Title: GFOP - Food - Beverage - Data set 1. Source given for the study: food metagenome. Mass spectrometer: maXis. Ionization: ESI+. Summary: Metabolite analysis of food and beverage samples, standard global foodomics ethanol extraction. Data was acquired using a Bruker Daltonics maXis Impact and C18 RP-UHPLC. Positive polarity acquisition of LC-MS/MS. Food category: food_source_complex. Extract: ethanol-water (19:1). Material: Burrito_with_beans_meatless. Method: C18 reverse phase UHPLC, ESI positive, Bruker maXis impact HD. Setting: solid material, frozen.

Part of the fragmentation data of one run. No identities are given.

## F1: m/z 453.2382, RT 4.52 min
large:
120.080, 219.147, 217.131, 247.142
medium:
245.125, 169.096, 199.105, 318.178, 227.099, 229.117, 344.177, 70.066, 141.101, 296.158, 183.112, 246.131, 145.048, 118.084, 121.083
small:
218.132, 415.231, 416.349, 220.150, 316.161, 288.168, 300.167, 248.148, 127.038

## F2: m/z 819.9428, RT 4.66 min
large:
736.393, 736.894, 355.159, 226.116
medium:
737.397, 454.227, 727.880, 198.122, 143.117, 737.897, 322.184, 728.380
small:
244.127, 662.393, 356.162, 525.262, 624.331, 791.437, 115.086, 653.854, 567.309, 435.268, 654.355, 357.174, 728.884, 426.232, 258.106, 455.228

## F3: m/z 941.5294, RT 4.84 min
large:
941.529, 292.127, 421.169
medium:
136.074, 441.304, 181.096, 730.948, 730.372, 825.948, 731.448, 826.450, 882.489, 231.169, 882.990, 422.171, 617.289, 211.142, 275.101, 197.127, 615.866, 293.130, 169.132, 258.107, 826.951, 731.948
small:
324.226, 731.374, 795.472

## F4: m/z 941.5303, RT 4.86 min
large:
941.529, 292.127, 421.169, 136.075, 181.095
medium:
441.306, 730.374, 730.949, 231.168, 211.142, 825.950, 197.127, 169.132, 731.451, 422.172, 826.451, 275.100, 293.129, 615.868, 882.490, 617.289, 882.991, 258.105, 310.212, 183.148, 324.225, 264.132, 731.377

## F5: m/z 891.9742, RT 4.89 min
large:
725.414, 583.321, 475.219, 227.101, 326.169, 230.112, 707.404, 626.347, 726.418, 331.159, 296.195
medium:
584.323, 395.263, 455.262, 708.402, 496.309, 476.222, 197.127, 199.106, 249.124, 608.336, 809.414, 527.279, 397.243, 298.174, 342.178, 430.227, 627.349

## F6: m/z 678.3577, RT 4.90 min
large:
227.101, 621.347, 199.106
medium:
326.169, 491.246, 622.350, 265.153, 166.084, 550.311, 593.353, 120.080, 359.702, 228.104, 522.316, 298.173, 217.131, 245.127, 360.205, 492.249
small:
311.176, 70.066, 546.284, 623.351, 327.172, 551.314, 533.285, 259.154, 451.243

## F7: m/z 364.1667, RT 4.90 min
large:
120.080, 326.142
medium:
103.053, 285.124, 121.084
small:
317.134, 275.129, 349.145, 262.122, 221.091, 222.100, 284.132, 228.098, 341.145, 327.145, 340.141, 335.146, 277.110, 358.160, 301.081, 253.110, 213.095, 72.082, 171.076, 344.128, 271.122, 296.126, 105.045

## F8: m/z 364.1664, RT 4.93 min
large:
120.080, 326.143
medium:
103.054
small:
121.082, 285.126, 262.121, 228.101, 171.077, 222.099, 327.146, 317.136, 235.089, 349.147, 275.125, 72.083, 230.097, 341.142, 91.053, 105.045, 244.096, 197.101, 284.123, 286.111, 335.152, 166.086, 344.124, 358.147, 204.088

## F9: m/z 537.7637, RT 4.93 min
large:
120.080, 219.148
medium:
227.100, 247.144, 121.083, 166.084, 220.151, 217.132, 199.105, 513.229
small:
536.238, 511.201, 245.128, 326.171, 287.135, 265.150, 492.251, 465.207, 379.680, 228.101, 288.164, 169.093, 103.055, 248.148, 72.081, 70.065, 471.218, 400.184

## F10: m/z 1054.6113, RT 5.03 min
large:
1054.612, 647.336
medium:
227.174, 421.168, 292.127, 441.304, 518.294, 136.074, 648.339, 534.253, 390.236, 939.533, 199.179, 939.032, 258.107, 956.540, 619.341, 996.075, 730.948, 995.572, 211.142, 407.264, 843.457, 231.168
small:
940.033, 324.227, 957.543, 519.294

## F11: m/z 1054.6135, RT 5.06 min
large:
1054.613, 647.336, 292.127, 421.170, 441.304, 227.174
medium:
136.075, 648.340, 518.294, 199.179, 534.254, 390.236, 258.107, 231.168, 939.032, 939.532, 956.541, 619.342, 730.949, 731.451, 843.458, 407.264, 211.143, 181.095, 324.225, 183.148, 996.075, 995.577

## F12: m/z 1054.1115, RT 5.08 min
large:
747.864, 682.346, 485.237, 969.467, 821.401, 821.900, 748.368, 682.849, 120.080, 822.401, 136.075, 485.738, 673.341, 380.168, 231.168, 441.303, 632.812, 731.452, 970.470, 421.169, 269.104, 169.133, 397.162, 730.949, 673.844, 759.332, 748.871, 533.762
